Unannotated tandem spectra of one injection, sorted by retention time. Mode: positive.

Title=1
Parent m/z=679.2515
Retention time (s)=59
365.1364 , 999
337.1047 , 649
366.1402 , 188
338.1100 , 141
622.0369 , 96
163.0413 , 65
139.0392 , 36
END

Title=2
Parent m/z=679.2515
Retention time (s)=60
365.1364 , 999
337.1045 , 469
366.1400 , 207
622.0328 , 103
338.1094 , 92
139.0385 , 50
367.1440 , 48
163.0390 , 34
335.0591 , 26
END

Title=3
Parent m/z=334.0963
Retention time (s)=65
149.0608 , 999
105.0338 , 257
150.0641 , 104
139.0386 , 28
END

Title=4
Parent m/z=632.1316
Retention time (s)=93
139.0394 , 999
307.0807 , 739
329.0641 , 504
181.0509 , 168
169.0505 , 109
151.0384 , 85
140.0440 , 73
289.0710 , 69
308.0833 , 67
330.0692 , 67
381.0572 , 33
163.0393 , 28
326.0539 , 25
337.0990 , 25
291.0854 , 24
347.0712 , 24
513.0787 , 23
363.0366 , 22
END

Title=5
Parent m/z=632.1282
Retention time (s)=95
139.0396 , 999
307.0806 , 920
329.0631 , 631
308.0871 , 153
181.0488 , 119
169.0504 , 110
151.0390 , 93
289.0699 , 91
140.0437 , 67
163.0389 , 56
330.0701 , 48
363.0435 , 46
513.0720 , 36
291.0890 , 32
381.0504 , 31
347.0764 , 29
223.0586 , 27
END

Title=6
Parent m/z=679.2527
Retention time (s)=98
365.1364 , 999
337.1049 , 573
366.1405 , 238
338.1063 , 108
139.0408 , 66
622.0334 , 50
195.0667 , 32
END

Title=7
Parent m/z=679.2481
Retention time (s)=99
365.1368 , 999
337.1047 , 752
366.1400 , 249
338.1071 , 116
622.0363 , 85
147.0456 , 45
195.0627 , 42
139.0379 , 38
367.1416 , 37
END

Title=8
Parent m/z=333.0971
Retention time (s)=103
149.0595 , 999
105.0346 , 232
150.0623 , 130
139.0382 , 91
207.0688 , 38
153.0175 , 29
163.0360 , 27
151.0395 , 21
END

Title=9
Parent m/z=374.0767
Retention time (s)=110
163.0389 , 999
135.0449 , 232
149.0574 , 147
164.0440 , 122
145.0256 , 114
267.0385 , 82
215.0549 , 82
117.0348 , 69
273.0227 , 63
165.0505 , 61
237.0107 , 53
END

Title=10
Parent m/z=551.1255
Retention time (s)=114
195.0874 , 999
163.0393 , 267
196.0894 , 121
164.0424 , 49
END

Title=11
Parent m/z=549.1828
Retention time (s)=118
195.0876 , 999
163.0395 , 230
196.0909 , 111
138.0654 , 36
337.1020 , 26
164.0423 , 22
END

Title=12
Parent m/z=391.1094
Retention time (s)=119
195.0876 , 999
163.0411 , 186
196.0900 , 111
138.0646 , 85
273.0302 , 82
269.0537 , 62
287.0620 , 56
142.9997 , 53
189.0092 , 45
237.0087 , 42
END

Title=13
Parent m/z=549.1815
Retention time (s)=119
195.0878 , 999
163.0385 , 242
196.0909 , 120
138.0666 , 40
337.1016 , 25
164.0437 , 24
END

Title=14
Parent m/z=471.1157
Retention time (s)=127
163.0387 , 999
297.0517 , 144
315.0633 , 132
273.0310 , 130
429.0692 , 123
164.0410 , 90
135.0432 , 90
231.0173 , 81
195.0883 , 80
369.0523 , 79
145.0260 , 76
149.0103 , 71
196.0931 , 62
255.0184 , 61
130.9995 , 59
411.0634 , 58
84.9590 , 56
END

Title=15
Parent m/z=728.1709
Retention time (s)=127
377.0846 , 999
163.0397 , 275
378.0867 , 123
374.0773 , 51
355.1038 , 44
195.0887 , 28
622.0306 , 26
164.0411 , 24
215.0520 , 22
551.1236 , 22
379.0954 , 22
585.1133 , 22
END

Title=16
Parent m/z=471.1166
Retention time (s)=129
163.0396 , 999
429.0709 , 199
273.0304 , 146
315.0608 , 143
411.0620 , 112
255.0145 , 112
297.0533 , 104
164.0445 , 91
195.0889 , 87
135.0452 , 79
351.0417 , 76
405.0682 , 73
117.0319 , 71
84.9600 , 70
377.0791 , 66
145.0278 , 63
231.0194 , 58
430.0777 , 53
167.0052 , 52
285.0599 , 51
249.0288 , 50
170.9964 , 50
END

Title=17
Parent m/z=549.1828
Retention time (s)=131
195.0880 , 999
163.0392 , 282
196.0903 , 103
138.0671 , 27
164.0434 , 26
END

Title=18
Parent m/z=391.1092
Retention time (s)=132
195.0879 , 999
163.0399 , 353
196.0903 , 154
273.0258 , 128
138.0670 , 123
389.1741 , 105
287.0656 , 88
145.0285 , 70
269.0566 , 59
143.0044 , 47
237.0066 , 46
124.9897 , 46
135.0443 , 45
231.0210 , 40
161.0103 , 39
185.0121 , 37
255.0177 , 28
197.0921 , 28
337.0802 , 26
189.0075 , 23
END

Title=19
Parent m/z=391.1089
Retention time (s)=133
195.0883 , 999
163.0390 , 177
138.0662 , 166
196.0900 , 125
287.0687 , 76
273.0277 , 70
389.1768 , 65
145.0285 , 65
135.0441 , 62
124.9910 , 57
255.0202 , 40
237.0021 , 33
269.0515 , 29
249.0298 , 29
357.0689 , 25
231.0177 , 24
185.0104 , 23
197.0914 , 23
203.0258 , 21
143.0008 , 21
161.0058 , 20
END

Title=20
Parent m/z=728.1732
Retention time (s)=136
377.0850 , 999
163.0389 , 309
378.0867 , 156
374.0774 , 57
355.1037 , 53
585.1118 , 36
622.0259 , 29
411.0615 , 28
164.0420 , 28
359.0734 , 26
429.0733 , 25
215.0529 , 22
END

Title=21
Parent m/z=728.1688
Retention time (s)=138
377.0847 , 999
163.0388 , 339
378.0862 , 122
374.0769 , 62
164.0428 , 56
355.1017 , 48
622.0287 , 39
215.0513 , 32
411.0626 , 30
429.0690 , 26
359.0718 , 22
551.1154 , 22
END

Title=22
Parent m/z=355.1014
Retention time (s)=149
163.0384 , 999
135.0433 , 158
145.0269 , 136
164.0423 , 123
117.0352 , 38
END

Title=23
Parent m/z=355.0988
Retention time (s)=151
163.0400 , 999
164.0420 , 148
145.0295 , 103
135.0457 , 76
136.0465 , 46
END

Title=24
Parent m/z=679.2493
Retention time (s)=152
365.1361 , 999
337.1039 , 450
366.1412 , 152
622.0273 , 91
338.1087 , 87
367.1485 , 30
END

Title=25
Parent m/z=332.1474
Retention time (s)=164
149.0602 , 999
105.0346 , 227
150.0634 , 106
165.0542 , 22
END

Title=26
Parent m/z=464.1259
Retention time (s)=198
331.0814 , 999
301.0704 , 248
332.0852 , 171
139.0389 , 75
140.0425 , 44
302.0727 , 30
316.0595 , 27
141.0448 , 24
333.0849 , 24
315.0522 , 23
167.0334 , 22
END

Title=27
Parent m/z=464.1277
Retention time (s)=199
331.0810 , 999
332.0849 , 185
301.0710 , 111
139.0393 , 37
333.0859 , 35
316.0560 , 29
302.0731 , 23
315.0515 , 21
140.0427 , 21
END

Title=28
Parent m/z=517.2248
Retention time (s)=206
517.2264 , 999
385.0547 , 159
363.0920 , 147
386.0612 , 98
137.0974 , 70
273.0733 , 63
123.0802 , 59
149.0978 , 59
207.1389 , 59
177.0559 , 57
285.0632 , 54
END

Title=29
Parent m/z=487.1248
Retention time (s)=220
355.0821 , 999
356.0848 , 226
335.0952 , 28
357.0855 , 27
333.0797 , 23
END

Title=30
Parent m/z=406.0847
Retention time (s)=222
303.0495 , 999
237.0295 , 199
219.0170 , 153
304.0560 , 134
377.0194 , 121
153.0160 , 107
201.0080 , 107
395.0234 , 81
305.0537 , 59
182.0341 , 58
192.0488 , 57
255.0652 , 54
261.0313 , 54
257.0455 , 53
185.0115 , 52
179.0173 , 51
146.9979 , 49
END

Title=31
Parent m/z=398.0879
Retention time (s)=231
287.0547 , 999
237.0271 , 180
219.0185 , 176
288.0582 , 154
361.0217 , 152
379.0311 , 122
201.0057 , 75
289.0577 , 57
317.0629 , 43
362.0292 , 42
245.0294 , 42
182.9972 , 37
255.0375 , 37
177.0058 , 36
193.0043 , 35
329.0624 , 33
343.0187 , 32
365.0704 , 29
END

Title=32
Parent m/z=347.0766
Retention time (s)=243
347.0770 , 999
177.0896 , 423
287.0544 , 330
137.0608 , 296
286.0477 , 256
331.0395 , 248
332.0525 , 233
153.0193 , 192
259.0589 , 178
258.0501 , 176
315.0484 , 143
303.0511 , 141
289.0346 , 126
139.0417 , 120
181.0500 , 118
153.0536 , 116
163.0754 , 111
314.0406 , 101
151.0752 , 83
285.0388 , 81
288.0603 , 71
244.0376 , 67
END

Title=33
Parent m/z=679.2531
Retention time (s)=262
365.1363 , 999
366.1401 , 321
337.1050 , 295
333.0627 , 139
338.1063 , 82
334.0628 , 80
335.0563 , 49
367.1407 , 46
181.0516 , 43
311.0805 , 39
366.1049 , 35
622.0267 , 25
END

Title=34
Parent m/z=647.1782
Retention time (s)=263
337.1051 , 999
333.0636 , 584
338.1071 , 122
334.0665 , 101
149.0600 , 29
335.0648 , 20
END

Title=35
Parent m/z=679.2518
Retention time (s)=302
365.1363 , 999
337.1042 , 480
366.1413 , 249
338.1095 , 130
367.1406 , 40
139.0375 , 30
365.0718 , 30
END

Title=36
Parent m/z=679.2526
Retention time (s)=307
365.1363 , 999
337.1068 , 544
366.1384 , 207
338.1086 , 115
367.1428 , 54
337.0480 , 25
END

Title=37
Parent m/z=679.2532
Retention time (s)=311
365.1358 , 999
337.1062 , 525
366.1414 , 193
338.1080 , 148
367.1414 , 63
387.1994 , 43
139.0323 , 39
243.1003 , 33
365.0697 , 32
353.2308 , 29
END

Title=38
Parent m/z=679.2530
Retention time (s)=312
365.1364 , 999
337.1038 , 434
366.1403 , 221
338.1114 , 62
367.1432 , 26
387.2101 , 23
END

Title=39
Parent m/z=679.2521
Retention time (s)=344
365.1363 , 999
337.1035 , 589
366.1409 , 205
338.1088 , 85
339.1140 , 31
622.0246 , 31
365.0700 , 27
END

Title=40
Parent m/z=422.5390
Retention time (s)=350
131.0027 , 999
149.0133 , 765
130.9822 , 238
167.0200 , 187
END

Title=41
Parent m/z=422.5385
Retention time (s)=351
149.0122 , 999
167.0241 , 912
131.0018 , 637
162.9799 , 420
END

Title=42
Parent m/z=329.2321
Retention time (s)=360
149.0597 , 999
329.2308 , 297
105.0342 , 162
131.0024 , 44
98.9841 , 31
150.0631 , 29
END

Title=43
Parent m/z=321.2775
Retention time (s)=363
209.1515 , 999
210.1542 , 119
321.2765 , 117
139.0725 , 71
127.0731 , 48
END

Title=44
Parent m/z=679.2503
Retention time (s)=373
365.1365 , 999
337.1040 , 504
366.1403 , 244
338.1097 , 92
659.1346 , 30
622.0320 , 25
END

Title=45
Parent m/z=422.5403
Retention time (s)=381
131.0008 , 999
149.0095 , 937
167.0219 , 620
330.9812 , 229
END

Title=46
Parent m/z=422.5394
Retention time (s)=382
131.0014 , 999
149.0119 , 869
167.0219 , 358
306.9635 , 195
331.9558 , 169
END

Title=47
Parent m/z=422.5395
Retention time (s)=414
326.3073 , 999
149.0122 , 524
131.0015 , 360
308.2932 , 190
167.0198 , 137
266.2801 , 105
185.0302 , 93
295.0077 , 93
END

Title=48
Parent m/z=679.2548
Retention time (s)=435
365.1371 , 999
337.1053 , 524
366.1411 , 246
338.1084 , 154
367.1380 , 37
339.1103 , 21
337.0517 , 21
END

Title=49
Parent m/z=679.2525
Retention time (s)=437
365.1370 , 999
337.1059 , 470
366.1405 , 237
338.1068 , 85
367.1443 , 26
END

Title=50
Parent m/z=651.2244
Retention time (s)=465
337.1054 , 999
338.1093 , 219
649.4501 , 105
339.1112 , 23
END

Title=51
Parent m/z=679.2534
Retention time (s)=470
365.1379 , 999
337.1047 , 434
366.1390 , 224
338.1103 , 127
367.1457 , 30
339.1133 , 21
END

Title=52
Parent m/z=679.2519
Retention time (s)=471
365.1368 , 999
337.1054 , 586
366.1404 , 259
338.1067 , 108
367.1482 , 47
365.0708 , 36
339.1083 , 26
END

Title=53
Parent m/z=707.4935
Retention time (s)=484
707.4938 , 999
365.1370 , 92
366.1373 , 23
337.1146 , 13
133.0863 , 11
END

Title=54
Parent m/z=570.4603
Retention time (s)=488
133.0869 , 999
407.0577 , 449
371.2305 , 428
89.0612 , 386
177.1140 , 177
409.0538 , 177
538.1498 , 156
END

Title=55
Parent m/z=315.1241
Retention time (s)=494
149.0601 , 999
105.0346 , 477
150.0630 , 160
106.0375 , 35
END

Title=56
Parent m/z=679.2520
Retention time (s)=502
365.1373 , 999
337.1064 , 457
366.1399 , 198
338.1088 , 88
367.1425 , 41
243.1000 , 21
497.2794 , 21
END

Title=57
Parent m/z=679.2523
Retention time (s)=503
365.1367 , 999
337.1050 , 501
366.1413 , 221
338.1052 , 84
677.4775 , 47
367.1421 , 38
END

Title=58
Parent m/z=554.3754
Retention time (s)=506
554.3712 , 999
340.3246 , 146
283.2662 , 60
447.2990 , 47
341.3225 , 45
END

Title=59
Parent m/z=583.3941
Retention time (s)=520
583.3942 , 999
558.0268 , 65
447.2929 , 47
203.0491 , 37
389.2440 , 36
END

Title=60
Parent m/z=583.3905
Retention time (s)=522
583.3933 , 999
135.0000 , 48
117.0940 , 45
END

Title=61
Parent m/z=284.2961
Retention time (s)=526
284.2956 , 999
88.0767 , 160
END

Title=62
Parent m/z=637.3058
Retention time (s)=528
581.2452 , 999
637.3074 , 380
525.1855 , 361
582.2477 , 357
393.0880 , 326
337.0263 , 198
469.1235 , 82
526.1831 , 73
147.1183 , 69
583.2542 , 57
394.0919 , 49
239.0432 , 41
337.1068 , 27
581.1499 , 27
189.1664 , 26
295.1110 , 22
260.9990 , 22
338.1161 , 22
END

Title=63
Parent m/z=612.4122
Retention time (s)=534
612.4137 , 999
447.2956 , 39
END

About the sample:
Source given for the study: food metagenome
MS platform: maXis
Preparation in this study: Standard global foodomics ethanol extraction; C18 reversed-phase UHPLC; Bruker maXis Impact QTOF, positive polarity LC-MS/MS.
Extract: ethanol extraction
Beverage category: kombucha
Material: blueberry kombucha (homemade)
Method: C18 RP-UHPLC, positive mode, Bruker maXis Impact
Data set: GFOP beverage
Keywords: food, beverage
